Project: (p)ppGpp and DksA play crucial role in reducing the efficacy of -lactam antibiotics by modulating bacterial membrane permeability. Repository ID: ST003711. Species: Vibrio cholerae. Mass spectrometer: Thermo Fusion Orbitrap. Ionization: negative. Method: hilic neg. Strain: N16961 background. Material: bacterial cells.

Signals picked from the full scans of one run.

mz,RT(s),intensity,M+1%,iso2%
346.9283,724,5.8e3,-,-
458.9095,724,5.5e3,-,-
270.2158,724,4.9e3,-,-
548.8159,726,1.1e4,-,-
280.8876,726,6.9e3,-,-
387.2755,726,6.2e3,-,-
127.0763,726,5.8e3,-,-
542.7430,728,8.0e3,-,-
330.8981,730,5.6e3,-,-
127.0011,731,4.0e4,-,-
144.0454,731,5.6e3,-,-
178.0621,731,5.1e3,-,-
336.7782,733,4.8e3,-,-
143.0712,735,4.0e4,-,-
312.9269,737,5.1e3,-,-
424.8023,740,9.4e3,-,-
566.7696,740,5.6e3,-,-
352.2132,740,4.9e3,-,-
115.0399,742,4.4e4,-,-
622.7493,744,5.7e3,-,-
129.0556,746,4.7e4,-,-
384.7840,746,5.2e3,-,-
127.0011,747,3.8e4,-,-
262.9553,747,5.6e3,-,-
452.8183,747,5.2e3,-,-
83.0249,749,4.9e4,-,-
110.0358,749,8.7e3,-,-
136.0402,749,7.4e3,-,-
138.0307,749,5.5e3,-,-
171.8742,751,7.7e3,-,-
326.1109,751,6.3e3,-,-
336.9712,751,5.2e3,-,-
336.7782,753,6.7e3,-,-
98.9667,754,4.8e4,-,-
227.9829,756,5.4e3,-,-
518.6983,756,5.0e3,-,-
146.0457,758,5.3e3,-,-
89.0242,760,5.7e4,-,-
122.0246,760,5.6e4,-,-
171.1026,761,3.9e4,-,-
